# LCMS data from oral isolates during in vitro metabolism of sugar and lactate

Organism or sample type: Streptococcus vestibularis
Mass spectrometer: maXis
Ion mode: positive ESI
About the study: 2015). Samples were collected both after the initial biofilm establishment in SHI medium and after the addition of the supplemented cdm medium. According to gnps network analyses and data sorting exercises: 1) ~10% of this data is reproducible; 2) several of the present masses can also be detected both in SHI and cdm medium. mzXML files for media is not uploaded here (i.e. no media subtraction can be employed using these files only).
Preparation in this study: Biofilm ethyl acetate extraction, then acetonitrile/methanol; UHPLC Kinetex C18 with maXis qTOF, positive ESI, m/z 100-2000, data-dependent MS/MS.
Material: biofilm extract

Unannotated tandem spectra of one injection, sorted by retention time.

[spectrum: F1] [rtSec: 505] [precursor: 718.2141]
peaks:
337.1024	0.39
338.1231	0.11
573.1495	0.12
599.1629	0.16
616.1660	0.13
632.1748	0.38
633.1625	0.13
634.1758	0.13
635.1754	0.14
656.2079	0.16
658.1871	1.00
659.0995	0.14
659.1844	0.72
718.2048	0.50

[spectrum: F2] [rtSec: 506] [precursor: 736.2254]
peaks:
599.1765	0.13
600.1729	0.15
617.1526	0.13
631.1664	0.27
632.1703	0.51
633.1773	0.18
658.1862	1.00
659.1885	0.41
660.1728	0.23
662.4969	0.14
718.2050	0.44
719.2123	0.38
720.2184	0.14
736.2152	0.19

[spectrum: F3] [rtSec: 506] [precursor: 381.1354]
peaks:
199.0495	0.06
254.9189	0.07
289.1034	0.09
293.1135	0.06
311.9488	0.06
313.2120	0.06
314.8837	0.06
315.0567	0.06
317.0841	0.08
328.8973	0.06
330.0677	0.09
331.2003	0.07
364.9523	0.08
381.1304	1.00

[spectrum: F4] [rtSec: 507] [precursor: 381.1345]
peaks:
179.1441	0.08
210.0725	0.08
230.9213	0.08
239.1836	0.13
280.9157	0.09
313.2023	0.13
331.2437	0.08
341.0158	0.10
341.2109	0.09
341.4008	0.08
342.2468	0.09
379.1956	0.10
379.2526	0.08
381.1301	1.00

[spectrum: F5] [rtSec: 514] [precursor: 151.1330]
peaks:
107.0744	0.03
120.0804	0.12
121.0836	0.02
132.0054	0.02
134.0964	0.28
135.1044	1.00
136.1067	0.09
136.9975	0.02
151.1298	0.15

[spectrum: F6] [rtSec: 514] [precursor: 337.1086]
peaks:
155.0124	0.08
172.9364	0.09
188.9574	0.07
222.9379	0.09
229.1163	0.10
247.2058	0.11
258.9573	0.10
259.1751	0.07
296.2117	0.08
299.1957	0.07
307.2213	0.08
335.1673	0.08
335.2006	0.11
337.1046	1.00

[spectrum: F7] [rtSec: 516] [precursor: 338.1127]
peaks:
135.1209	0.92
144.0796	0.53
156.0350	0.54
209.1159	0.50
230.8801	0.61
241.1108	0.61
245.1949	0.59
245.2261	0.55
278.9644	0.50
285.2216	0.52
304.2220	0.59
319.2202	0.51
321.2440	0.55
338.1104	1.00

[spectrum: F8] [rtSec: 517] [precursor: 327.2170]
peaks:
136.0348	0.13
187.0773	0.12
217.1637	0.10
236.9267	0.12
239.0851	0.11
239.9413	0.10
262.0603	0.13
267.2696	0.10
269.0768	0.10
269.9278	0.13
285.2888	0.09
321.0761	0.11
325.2106	0.10
327.2134	1.00

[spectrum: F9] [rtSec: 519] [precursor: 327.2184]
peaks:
152.0435	0.37
201.1494	0.56
225.0467	0.43
232.9428	0.38
234.9366	0.42
242.9408	0.36
250.2567	0.36
267.2630	0.35
275.9081	0.56
285.1577	0.38
285.2833	1.00
295.9515	0.42
303.3096	0.37
304.0310	0.37

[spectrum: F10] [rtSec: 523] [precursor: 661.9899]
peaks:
133.0868	0.12
213.9613	0.14
343.2195	0.13
379.1353	0.14
505.2061	0.12
597.8610	0.12
617.1793	0.37
618.0082	0.14
618.1851	0.22
625.3620	0.13
641.5100	0.14
641.6310	0.13
659.9825	1.00
661.9809	0.13

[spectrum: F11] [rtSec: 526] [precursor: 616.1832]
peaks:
300.1052	0.02
498.1442	0.09
499.1475	0.05
511.8029	0.02
528.1302	0.03
543.1424	0.03
556.1736	0.02
557.1622	0.65
557.5065	0.02
558.1648	0.25
559.1623	0.07
602.1799	0.02
614.1845	0.05
616.1747	1.00

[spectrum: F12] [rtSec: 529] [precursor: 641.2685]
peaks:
113.0246	0.26
282.1043	0.22
328.1308	0.25
370.1503	0.35
412.1573	0.34
413.1664	0.44
430.1687	1.00
431.1795	0.31
500.1150	0.22
516.1252	0.23
597.8852	0.24
603.0447	0.22
610.2355	0.21
639.1983	0.22

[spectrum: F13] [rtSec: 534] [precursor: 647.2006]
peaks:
174.0848	0.12
248.9677	0.14
327.2355	0.11
384.2521	0.11
498.7498	0.13
506.7237	0.12
534.1435	0.11
543.2058	0.12
584.8430	0.16
614.1603	0.28
614.2392	0.15
644.0073	1.00
645.0125	0.78
647.1946	0.32

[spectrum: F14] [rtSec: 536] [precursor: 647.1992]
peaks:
128.9841	0.10
521.9381	0.11
537.2113	0.11
565.0641	0.12
591.6926	0.11
603.2017	0.12
604.9625	0.11
616.1771	0.13
619.5383	0.12
631.1809	0.14
633.1730	0.20
644.0092	1.00
645.0117	0.26
647.1981	0.17

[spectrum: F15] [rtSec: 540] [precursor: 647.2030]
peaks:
303.1852	0.07
343.2212	0.11
345.2344	0.09
408.8721	0.07
411.4759	0.06
498.0480	0.06
555.1639	0.06
565.1493	0.06
590.1638	0.06
604.1747	0.07
623.1696	0.07
644.0094	1.00
645.0129	0.26
645.0993	0.06

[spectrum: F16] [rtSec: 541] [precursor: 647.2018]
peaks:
134.9991	0.10
330.2522	0.11
341.1066	0.11
395.9695	0.12
486.0100	0.10
525.8236	0.11
562.8334	0.12
603.1718	0.18
617.6821	0.13
629.1954	0.12
631.6688	0.11
640.1401	0.13
644.0084	1.00
645.0131	0.56

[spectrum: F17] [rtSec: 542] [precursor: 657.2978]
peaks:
241.1369	0.13
242.1352	0.10
339.1907	0.12
353.2130	0.11
493.2364	0.11
551.9097	0.10
557.1573	0.42
558.1641	0.13
558.1744	0.14
559.1782	0.16
614.1713	0.22
616.1755	1.00
617.1747	0.67
618.1803	0.17

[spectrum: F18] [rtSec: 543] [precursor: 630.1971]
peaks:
376.9802	0.09
417.0414	0.08
498.1570	0.20
513.1775	0.08
555.1589	0.08
556.1518	0.10
557.1597	0.51
558.1672	0.18
571.1819	0.52
572.1717	0.25
573.1727	0.09
611.4952	0.09
628.1816	0.25
630.1910	1.00

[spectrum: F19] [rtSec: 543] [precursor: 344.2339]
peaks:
231.9054	0.86
234.0439	0.87
258.2535	0.72
264.1296	0.70
278.2206	0.66
283.0949	0.83
283.1652	0.66
299.8987	0.61
302.9427	0.66
304.2604	0.78
304.9794	0.69
307.9547	0.71
308.2586	0.67
342.2120	1.00

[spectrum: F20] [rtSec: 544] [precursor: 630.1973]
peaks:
215.1332	0.12
340.6547	0.14
343.2271	0.12
358.1448	0.11
480.8293	0.10
484.1209	0.14
531.1398	0.14
557.1623	0.44
558.1626	0.23
571.1786	0.49
572.1764	0.22
573.1967	0.11
628.2040	0.13
630.1886	1.00

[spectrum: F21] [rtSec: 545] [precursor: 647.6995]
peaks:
320.2175	0.14
337.1047	0.14
343.2219	0.17
394.9207	0.15
460.8750	0.13
587.6766	0.16
603.1707	0.13
605.0213	0.17
634.1722	0.19
635.2000	0.21
644.0103	1.00
645.0137	0.39
646.0181	0.26
647.6904	0.14

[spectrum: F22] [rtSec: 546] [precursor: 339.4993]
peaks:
121.1004	0.35
123.1170	0.33
139.1115	0.33
160.9255	0.43
194.1052	0.32
212.1951	0.34
227.1777	0.32
261.9671	0.38
279.1475	0.31
321.2332	0.35
323.2195	0.33
325.7433	0.45
337.1071	1.00
337.1547	0.39

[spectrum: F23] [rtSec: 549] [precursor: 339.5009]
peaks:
105.0725	0.57
131.0833	0.57
190.0013	0.71
237.0860	0.54
257.9113	0.67
258.8870	0.63
273.9778	0.67
284.9595	0.57
305.0835	0.68
315.0178	0.61
323.3697	0.54
337.1111	1.00
337.1751	0.55
337.2434	0.54

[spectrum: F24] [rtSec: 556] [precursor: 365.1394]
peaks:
180.0991	0.11
187.1128	0.12
222.9529	0.11
250.0742	0.12
291.8643	0.10
307.1972	0.12
311.0917	0.10
323.1621	0.11
323.2051	0.10
325.0180	0.12
336.8671	0.11
356.0612	0.10
361.2207	0.12
365.1352	1.00

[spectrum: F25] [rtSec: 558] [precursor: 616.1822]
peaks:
135.1173	0.04
319.2268	0.07
365.1229	0.04
457.1953	0.04
462.2646	0.04
498.1539	0.04
543.1474	0.04
556.1675	0.05
557.1605	0.41
558.1638	0.16
559.1715	0.05
576.7999	0.04
614.1760	0.08
616.1759	1.00

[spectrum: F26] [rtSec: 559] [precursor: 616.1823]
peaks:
197.0051	0.03
346.0644	0.04
390.4013	0.04
498.1512	0.09
499.1588	0.06
523.7673	0.03
555.1531	0.03
557.1615	0.48
558.1646	0.25
559.1638	0.10
572.1967	0.03
596.1495	0.04
614.1843	0.09
616.1740	1.00

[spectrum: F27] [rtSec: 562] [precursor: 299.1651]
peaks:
138.9425	0.08
150.1380	0.09
158.9321	0.09
167.9275	0.11
174.0979	0.11
197.1336	0.10
214.9201	0.08
239.1005	0.08
240.2343	0.08
257.2471	0.12
258.2773	0.08
259.2827	0.07
265.0781	0.08
299.1620	1.00

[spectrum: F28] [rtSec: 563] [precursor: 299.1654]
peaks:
186.1640	0.09
189.8971	0.10
195.1158	0.15
203.1033	0.10
215.1478	0.09
237.2179	0.09
239.1529	0.09
240.2313	0.08
252.9623	0.12
253.1539	0.10
257.2524	0.12
258.2794	0.17
277.0765	0.09
299.1615	1.00

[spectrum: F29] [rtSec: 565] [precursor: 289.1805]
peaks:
107.0834	0.14
128.8917	0.13
138.9543	0.14
177.1627	0.14
189.1246	0.18
201.1694	0.15
206.9317	0.19
214.1070	0.15
233.9495	0.14
250.1405	0.14
250.9721	0.17
257.1481	0.16
287.1974	0.18
289.1787	1.00

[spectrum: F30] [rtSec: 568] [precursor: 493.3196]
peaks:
151.0416	0.11
162.9286	0.11
172.9078	0.13
206.9287	0.11
298.3669	0.11
349.6909	0.13
396.2228	0.13
396.4605	0.13
399.8757	0.11
404.8377	0.13
424.8890	0.11
464.1833	0.12
490.3057	0.11
493.3127	1.00

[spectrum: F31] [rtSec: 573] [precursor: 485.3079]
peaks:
163.0760	0.10
257.1480	0.10
339.0477	0.10
365.3044	0.22
419.1777	0.10
423.2130	0.12
427.2556	0.26
443.2128	0.11
443.9983	0.11
445.2674	1.00
462.2303	0.14
463.2492	0.12
463.7676	0.11
470.3092	0.13

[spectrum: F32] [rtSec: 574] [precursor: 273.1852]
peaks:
102.9234	0.34
118.9192	0.72
120.9274	0.37
136.9302	1.00
140.9176	0.41
150.0527	0.38
154.9438	0.59
174.9485	0.45
200.0728	0.35
207.2094	0.34
210.9706	0.48
231.0817	0.38
250.9374	0.36
253.2203	0.44

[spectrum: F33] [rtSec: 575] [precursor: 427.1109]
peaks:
105.0329	0.14
160.9923	0.32
163.0732	0.14
180.9923	0.12
259.1626	0.14
320.1996	0.12
365.1344	0.31
366.1395	0.21
373.2336	0.12
380.2252	0.12
402.3989	0.13
405.1903	0.14
406.0520	0.16
427.1052	1.00

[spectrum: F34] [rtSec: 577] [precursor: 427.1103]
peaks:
105.0333	0.17
132.0809	0.11
163.0747	0.13
179.0022	0.13
197.0099	0.14
215.0369	0.10
237.0463	0.14
295.8286	0.11
365.1388	0.12
382.1135	0.12
385.2206	0.10
399.1169	0.17
406.2325	0.11
427.1059	1.00

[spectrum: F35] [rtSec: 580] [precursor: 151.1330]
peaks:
106.0647	0.02
120.0800	0.09
121.0842	0.02
122.0948	0.02
134.0368	0.02
134.0961	0.53
135.1042	1.00
136.1075	0.14
149.1204	0.02
151.1310	0.28

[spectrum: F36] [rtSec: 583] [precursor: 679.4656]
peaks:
230.1086	0.14
321.0976	0.17
337.1046	0.20
337.1760	0.16
337.2142	0.14
339.1899	0.15
341.2044	0.25
352.1253	0.15
365.1351	1.00
575.2999	0.17
655.6760	0.16
659.6824	0.18
677.4057	0.15
679.4664	0.51

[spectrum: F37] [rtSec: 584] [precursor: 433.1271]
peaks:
196.9910	0.11
203.0309	0.12
278.8116	0.12
284.0901	0.11
287.0735	0.12
311.1594	0.11
340.6876	0.11
352.8576	0.10
359.3961	0.10
365.1359	1.00
366.1387	0.28
374.8809	0.11
385.2123	0.11
412.1420	0.12

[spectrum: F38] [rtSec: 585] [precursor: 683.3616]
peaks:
183.0651	0.06
243.1039	0.07
337.7041	0.05
341.2088	0.98
342.2125	0.33
343.2167	0.09
365.1345	1.00
366.1394	0.15
543.0018	0.05
592.1136	0.05
610.6981	0.05
640.9911	0.07
656.1653	0.07
657.1642	0.08

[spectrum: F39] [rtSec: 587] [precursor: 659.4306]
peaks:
121.0324	0.10
341.2090	1.00
342.2106	0.30
343.2204	0.08
365.1354	0.14
453.9074	0.09
552.3677	0.08
557.1513	0.21
558.1702	0.16
578.7801	0.08
597.1801	0.09
616.1704	0.57
617.1740	0.37
618.1854	0.11

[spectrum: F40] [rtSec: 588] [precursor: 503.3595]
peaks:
238.8266	0.10
250.1654	0.11
292.9226	0.10
317.1938	0.10
356.1474	0.10
384.1661	0.11
418.8393	0.11
419.1897	0.11
421.1805	0.09
445.0722	0.10
458.7367	0.11
461.1866	0.11
464.8051	0.11
503.3555	1.00

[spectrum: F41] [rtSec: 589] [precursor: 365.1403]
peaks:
226.9106	0.03
243.1021	0.03
250.0552	0.03
268.0901	0.03
269.9406	0.03
299.1544	0.03
300.1121	0.03
310.2251	0.03
323.2039	0.05
327.2266	0.10
337.0715	0.04
340.1147	0.03
359.2395	0.03
365.1358	1.00

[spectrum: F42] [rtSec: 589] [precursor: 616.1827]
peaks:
364.9482	0.07
434.3266	0.09
498.1520	0.16
499.1486	0.12
543.1916	0.09
544.1405	0.11
555.1722	0.09
556.1846	0.07
557.1641	0.79
558.1632	0.28
559.1716	0.10
600.8085	0.07
614.1716	0.09
616.1740	1.00

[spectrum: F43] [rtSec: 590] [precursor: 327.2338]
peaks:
121.1002	0.06
184.0789	0.05
189.1135	0.06
195.9087	0.07
216.0974	0.07
220.0000	0.05
222.9558	0.06
239.2697	0.05
247.2372	0.06
267.2706	0.09
306.9704	0.06
325.2109	0.16
325.2636	0.10
327.2305	1.00

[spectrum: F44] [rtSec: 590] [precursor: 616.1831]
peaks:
259.2329	0.07
341.2073	0.06
393.7744	0.08
405.0979	0.06
455.9915	0.07
498.1487	0.07
499.1480	0.09
532.9665	0.07
555.1651	0.09
557.1620	0.85
558.1596	0.09
560.1874	0.07
614.1852	0.16
616.1750	1.00

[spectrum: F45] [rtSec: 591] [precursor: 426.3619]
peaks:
109.0997	0.10
144.1035	0.06
152.1465	0.07
228.9659	0.06
307.7905	0.06
319.1953	0.10
337.2042	0.12
338.2032	0.11
342.0997	0.06
345.6906	0.07
355.2143	0.14
394.1893	0.06
423.3399	0.06
426.3589	1.00

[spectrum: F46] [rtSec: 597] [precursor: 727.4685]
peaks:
111.1138	0.12
161.1325	0.12
171.0730	0.11
215.1419	0.15
365.1301	0.10
399.1954	0.10
501.9059	0.12
550.4143	0.10
589.5341	0.13
593.9789	0.10
632.2039	0.10
644.9928	0.10
711.1984	0.12
727.4588	1.00

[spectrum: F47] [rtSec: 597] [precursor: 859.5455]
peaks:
107.9686	0.82
184.0768	0.77
205.0464	0.70
226.9556	0.80
270.9719	0.70
295.1032	0.73
419.8909	0.91
499.9727	0.82
600.0333	1.00
603.1183	0.77
747.7951	0.67
755.7180	0.73
782.8635	0.68
831.7877	0.67

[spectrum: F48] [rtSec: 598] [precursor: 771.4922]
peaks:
184.0654	0.07
264.2686	0.09
274.1787	0.09
282.1011	0.09
287.1530	0.10
372.9030	0.07
501.8346	0.08
608.1384	0.08
627.7034	0.09
633.2551	0.10
672.1257	0.07
705.0869	0.07
722.9974	0.11
771.4878	1.00

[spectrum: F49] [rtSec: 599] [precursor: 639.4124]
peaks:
158.0602	0.06
171.0610	0.08
181.0939	0.07
294.9118	0.07
301.1405	0.07
345.2393	0.08
359.2377	0.08
365.1366	0.06
406.3005	0.09
462.7780	0.09
546.9507	0.07
551.9936	0.07
616.1646	0.07
639.4048	1.00

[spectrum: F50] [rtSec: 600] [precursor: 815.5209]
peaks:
107.9666	0.12
147.9585	0.12
184.0738	0.44
413.8001	0.14
590.9179	0.11
632.1687	0.10
644.0126	0.11
655.1765	0.11
678.9067	0.10
679.4197	0.12
766.6938	0.11
788.4081	0.10
813.6892	0.20
815.5092	1.00

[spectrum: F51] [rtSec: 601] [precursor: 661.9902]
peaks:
261.1140	0.10
360.2039	0.10
403.1216	0.09
405.0619	0.09
466.4241	0.10
483.7616	0.09
499.7591	0.10
562.0307	0.13
616.1825	0.10
617.1888	0.10
641.0363	0.12
659.7027	0.09
659.9849	1.00
661.9996	0.13

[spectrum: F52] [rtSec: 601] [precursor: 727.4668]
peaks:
101.9845	0.02
171.0599	0.02
216.0974	0.03
382.9539	0.02
426.2231	0.02
451.8747	0.03
562.8329	0.03
573.1489	0.03
622.0319	0.03
632.8643	0.03
638.7204	0.03
684.8100	0.02
706.1334	0.03
727.4577	1.00

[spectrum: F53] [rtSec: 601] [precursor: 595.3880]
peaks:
184.0815	0.09
227.1295	0.09
273.1219	0.10
301.1404	0.09
310.9371	0.09
313.2083	0.09
319.1711	0.09
327.2297	0.11
329.1172	0.11
364.1085	0.09
401.1739	0.09
412.9665	0.09
582.2659	0.09
595.3842	1.00

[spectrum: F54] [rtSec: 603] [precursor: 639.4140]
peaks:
143.0066	0.04
184.0735	0.06
199.0999	0.04
214.1447	0.03
327.2276	0.11
337.1032	0.10
368.2634	0.03
375.1985	0.05
429.8878	0.03
553.2910	0.05
602.0336	0.03
616.1876	0.04
618.1517	0.06
639.4046	1.00

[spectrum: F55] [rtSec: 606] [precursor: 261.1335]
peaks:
138.9471	0.09
145.1014	0.13
149.1301	0.10
211.9863	0.11
215.9834	0.14
220.1418	0.13
222.1750	0.11
222.1958	0.14
227.1355	0.16
228.1835	0.11
231.2057	0.13
252.8735	0.12
259.1144	0.12
261.1320	1.00

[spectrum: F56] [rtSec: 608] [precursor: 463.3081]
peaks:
145.1015	0.07
167.0802	0.09
171.0652	0.07
191.0315	0.08
205.0776	0.07
215.0924	0.07
236.9819	0.07
270.9590	0.07
344.1605	0.07
375.1778	0.10
377.2066	0.07
416.1883	0.08
457.8253	0.08
463.3035	1.00

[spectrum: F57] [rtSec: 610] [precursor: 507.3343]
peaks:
124.0928	0.03
127.0364	0.03
139.0718	0.03
155.0677	0.03
184.0709	0.03
243.1191	0.03
259.1134	0.06
288.1669	0.03
326.2212	0.03
422.2360	0.05
434.1197	0.03
444.1871	0.03
454.4251	0.03
507.3273	1.00

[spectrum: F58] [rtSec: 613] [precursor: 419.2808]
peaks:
127.0341	0.93
166.0707	0.80
188.0723	0.72
240.8640	0.66
263.1634	0.68
281.8204	0.73
328.9839	0.67
333.1808	0.70
350.8903	0.79
353.4298	0.82
357.1661	0.70
365.9337	0.76
367.4009	1.00
375.6713	0.70

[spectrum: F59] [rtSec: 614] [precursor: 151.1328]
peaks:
106.0640	0.02
120.0806	0.06
122.0949	0.04
134.0957	0.31
135.1040	1.00
136.1076	0.13
149.1187	0.03
151.1312	0.17

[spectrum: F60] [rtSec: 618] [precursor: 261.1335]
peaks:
136.9302	0.84
140.0025	0.87
163.0277	0.70
170.0775	0.79
170.1086	0.72
181.1582	0.61
218.0418	0.76
220.8629	0.61
222.1810	0.66
236.9482	0.66
238.9405	1.00
239.0236	0.73
259.2137	0.79
259.2857	0.75

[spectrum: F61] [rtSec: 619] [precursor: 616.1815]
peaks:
229.0411	0.07
327.2283	0.11
498.1456	0.10
499.1507	0.10
555.1727	0.11
555.4497	0.08
557.1622	0.82
557.4287	0.07
558.1580	0.37
559.1649	0.21
599.4535	0.08
614.1730	0.08
614.1814	0.10
616.1762	1.00

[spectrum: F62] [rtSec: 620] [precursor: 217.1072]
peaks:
109.1007	0.76
111.0068	0.87
117.0740	0.67
144.0701	0.83
147.9852	0.58
155.0894	0.44
171.0001	0.56
199.0270	0.70
204.1156	1.00
215.1302	0.45

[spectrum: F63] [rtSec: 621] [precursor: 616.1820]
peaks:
243.9408	0.11
315.1415	0.10
316.8148	0.09
327.2335	0.16
475.9888	0.09
476.0192	0.09
498.1472	0.22
498.2789	0.10
557.1638	1.00
558.1650	0.37
559.1566	0.26
589.9462	0.09
613.8498	0.09
614.1732	0.26

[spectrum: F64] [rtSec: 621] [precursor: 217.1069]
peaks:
98.9743	0.07
128.9818	0.13
151.0318	0.12
155.0745	0.14
174.9919	0.07
175.0367	0.08
211.0111	0.09
215.1303	0.06
217.1054	1.00

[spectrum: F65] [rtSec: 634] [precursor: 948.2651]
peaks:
325.2114	0.20
327.2291	1.00
328.2355	0.19
329.2257	0.11
456.9781	0.09
482.7642	0.10
522.4245	0.09
634.1735	0.14
640.8298	0.09
644.0114	0.48
645.0079	0.12
806.2613	0.10
904.8354	0.08
940.2435	0.09

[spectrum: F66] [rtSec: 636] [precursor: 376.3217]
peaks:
111.1161	0.19
223.0005	0.16
232.9096	0.15
240.0524	0.16
249.8981	0.23
272.8393	0.17
301.1959	0.17
310.9055	0.18
316.3510	0.18
320.1925	0.17
326.9152	0.16
357.4069	0.14
367.2713	0.19
376.3189	1.00

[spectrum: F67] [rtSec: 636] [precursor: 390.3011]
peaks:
107.9645	0.14
115.0372	0.12
145.0128	0.14
207.0662	0.13
231.9751	0.13
281.9241	0.17
329.0056	0.17
337.0754	0.15
338.0627	0.15
339.0014	0.16
347.0055	0.13
357.8058	0.13
369.0508	0.14
390.2981	1.00

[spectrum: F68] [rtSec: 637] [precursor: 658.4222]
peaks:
146.0908	0.19
327.2302	0.33
332.9666	0.19
526.1431	0.19
557.1612	0.19
580.2224	0.23
614.1506	0.26
616.1721	1.00
617.1771	0.30
618.1872	0.26
619.1865	0.30
635.1601	0.20
641.0366	0.31
658.4196	0.54

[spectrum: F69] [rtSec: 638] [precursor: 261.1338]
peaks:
98.0124	0.08
137.0465	0.09
141.0736	0.11
203.1444	0.09
206.0451	0.06
209.1102	0.14
222.1834	0.10
234.9459	0.06
235.8772	0.09
236.9421	0.09
237.0401	0.06
249.1059	0.08
259.2862	0.08
261.1303	1.00

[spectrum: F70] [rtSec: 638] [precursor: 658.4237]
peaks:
262.8665	0.22
327.2328	0.22
371.8699	0.24
381.9150	0.22
394.8495	0.23
517.3922	0.22
526.1978	0.26
616.1786	1.00
617.1831	0.39
635.2852	0.25
641.0164	0.28
655.5283	0.26
656.6600	0.24
658.4194	0.74

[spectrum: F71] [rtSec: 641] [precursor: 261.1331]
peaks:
132.9836	0.10
139.9601	0.08
139.9931	0.09
161.9824	0.09
195.9645	0.12
203.1302	0.08
205.0265	0.12
212.1603	0.11
221.1501	0.16
222.1810	0.09
258.9736	0.09
259.1337	0.10
259.2881	0.24
261.1305	1.00

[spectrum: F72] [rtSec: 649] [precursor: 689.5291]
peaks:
115.9590	0.13
135.0016	0.12
166.0655	0.11
184.0737	1.00
329.2401	0.11
382.8606	0.11
431.8956	0.11
435.7547	0.12
468.8557	0.13
507.7994	0.11
508.4993	0.16
509.7971	0.12
601.1112	0.12
622.0421	0.16

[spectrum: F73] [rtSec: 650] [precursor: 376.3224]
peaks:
134.9993	0.98
161.9647	0.72
246.0496	0.78
254.9220	0.89
262.9329	0.91
276.9207	1.00
293.9556	0.82
332.2151	0.86
337.1447	0.91
338.2492	0.86
353.9612	0.83
354.2346	0.95
361.8753	1.00
371.9044	0.82

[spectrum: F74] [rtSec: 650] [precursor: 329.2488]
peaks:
149.1325	0.10
156.9662	0.09
196.9687	0.13
211.0457	0.11
238.8820	0.08
262.9341	0.08
285.9986	0.08
286.3043	0.16
289.1541	0.10
307.9336	0.09
309.1326	0.10
327.2316	0.33
327.3873	0.09
329.2448	1.00

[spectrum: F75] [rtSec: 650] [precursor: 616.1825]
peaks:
121.0981	0.09
266.8826	0.09
269.0458	0.09
313.2083	0.11
359.2603	0.09
375.9721	0.09
498.1474	0.16
555.1599	0.10
557.1629	1.00
558.1680	0.29
559.1701	0.10
613.4009	0.11
614.1745	0.18
616.1747	0.92

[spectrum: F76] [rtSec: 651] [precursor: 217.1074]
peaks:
105.0725	0.08
110.9817	0.08
152.0460	0.10
174.9892	0.10
176.9772	0.06
177.0248	0.09
177.1175	0.10
181.0190	0.09
186.0634	0.07
196.1261	0.08
198.9455	0.07
208.1070	0.10
212.0907	0.06
217.1060	1.00

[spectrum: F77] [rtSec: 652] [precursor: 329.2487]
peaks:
129.0519	0.09
144.0915	0.10
183.0920	0.10
234.0468	0.10
240.0431	0.11
265.1396	0.09
278.9046	0.10
286.3015	0.10
287.3363	0.09
300.0950	0.11
302.0771	0.09
314.1387	0.09
327.2307	0.71
329.2441	1.00

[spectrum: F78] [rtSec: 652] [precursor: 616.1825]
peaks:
243.0743	0.08
317.0273	0.09
327.2290	0.09
329.2726	0.08
376.3156	0.09
395.9534	0.09
498.1592	0.12
511.3350	0.08
547.0344	0.08
557.1584	0.20
558.1656	0.33
572.7489	0.09
614.1826	0.10
616.1763	1.00

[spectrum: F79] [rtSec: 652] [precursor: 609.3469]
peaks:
189.1217	0.72
204.8840	0.82
279.1174	0.99
309.1815	0.76
315.8979	0.71
327.2354	0.72
351.2929	0.66
441.3392	0.94
457.8506	0.96
471.9332	1.00
522.8976	0.69
547.1555	0.76
555.6044	0.78
607.3226	0.91

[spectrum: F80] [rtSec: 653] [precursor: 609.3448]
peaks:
116.0706	0.10
135.0040	0.10
175.0920	0.08
189.1683	0.10
224.9305	0.08
319.2175	0.08
430.9243	0.09
477.2923	0.09
567.7401	0.08
574.7417	0.09
589.2842	0.09
606.3486	0.08
606.4515	0.09
609.3392	1.00

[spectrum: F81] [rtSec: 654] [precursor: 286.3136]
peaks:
118.9680	0.10
119.0852	0.08
121.0610	0.08
133.1032	0.08
161.0997	0.11
179.1416	0.09
179.1736	0.07
187.1482	0.08
200.1461	0.09
229.1918	0.07
231.1756	0.09
259.2395	0.08
271.2375	0.15
286.3100	1.00

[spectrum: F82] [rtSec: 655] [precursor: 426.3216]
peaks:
153.0908	0.84
208.0755	0.62
227.9552	0.54
240.0309	0.55
287.9001	0.69
290.0517	0.54
311.3060	0.60
321.2297	0.66
365.1920	0.56
391.0662	0.74
401.4813	0.59
416.3101	1.00
419.7688	0.58
423.2823	0.65

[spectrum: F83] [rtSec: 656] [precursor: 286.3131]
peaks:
92.0551	0.09
153.0219	0.07
155.1885	0.08
159.1153	0.07
161.1401	0.07
167.0415	0.08
171.1198	0.08
190.1385	0.08
198.2024	0.09
199.1505	0.07
229.2249	0.06
249.0870	0.09
260.0026	0.07
286.3107	1.00

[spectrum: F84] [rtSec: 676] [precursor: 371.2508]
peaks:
95.9799	0.86
140.0237	0.90
161.1350	0.82
285.1713	0.87
294.1195	0.94
328.2359	0.96
329.2474	1.00
332.0883	0.83
338.0114	1.00
340.0171	0.86
347.1241	0.77
348.0071	0.83
353.8715	0.87
371.2455	0.93

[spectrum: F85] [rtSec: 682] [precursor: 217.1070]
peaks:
135.1011	0.07
143.9698	0.08
154.1146	0.12
156.0923	0.07
156.8964	0.11
161.0997	0.09
175.1235	0.10
183.1136	0.07
185.1037	0.09
186.9250	0.10
212.2067	0.07
214.1215	0.10
215.1303	0.07
217.1057	1.00

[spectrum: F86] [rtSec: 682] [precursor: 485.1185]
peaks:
271.2075	0.64
300.9300	1.00
303.9167	0.62
328.8900	0.96
336.7905	0.59
373.4028	0.96
377.2081	0.71
378.6667	0.79
403.9013	0.86
405.1742	0.73
415.8878	0.73
462.5084	0.96
464.3206	0.79
483.3154	0.95

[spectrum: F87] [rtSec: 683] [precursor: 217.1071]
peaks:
100.9881	0.06
146.9629	0.07
174.9892	0.09
175.9937	0.03
184.8953	0.10
191.0259	0.09
193.2106	0.07
200.9323	0.06
202.1415	0.09
206.1451	0.08
212.9436	0.06
215.1186	0.06
217.1036	1.00

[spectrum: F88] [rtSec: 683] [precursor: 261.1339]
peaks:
140.9152	0.06
141.0641	0.06
147.0449	0.06
154.0576	0.06
179.0270	0.08
189.8669	0.08
203.0593	0.10
219.8997	0.10
220.8747	0.05
220.9280	0.08
225.1394	0.10
232.8913	0.05
256.9597	0.06
261.1310	1.00

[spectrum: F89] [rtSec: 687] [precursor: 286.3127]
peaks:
138.1017	0.15
143.8767	0.12
160.9103	0.09
173.1539	0.12
183.1228	0.13
199.1450	0.11
200.9550	0.15
201.1638	0.12
211.9981	0.10
222.9174	0.13
263.9260	0.15
268.1555	0.15
270.2257	0.12
286.3105	1.00

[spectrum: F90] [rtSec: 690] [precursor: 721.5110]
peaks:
135.0016	0.19
152.0608	0.15
159.1028	0.20
275.0627	0.14
311.2989	0.17
318.1375	0.15
376.3193	0.15
377.1617	0.16
503.1418	0.19
514.1607	0.19
547.3839	0.16
577.5557	0.16
644.0035	0.15
721.5016	1.00

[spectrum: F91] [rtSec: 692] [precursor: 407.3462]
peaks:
109.1049	0.11
135.0016	0.11
184.0737	0.49
264.2709	0.17
265.1851	0.12
282.2784	0.12
307.2321	0.12
307.8918	0.11
328.2588	0.12
331.2149	0.16
352.9362	0.11
394.6913	0.12
395.0275	0.13
407.3408	1.00
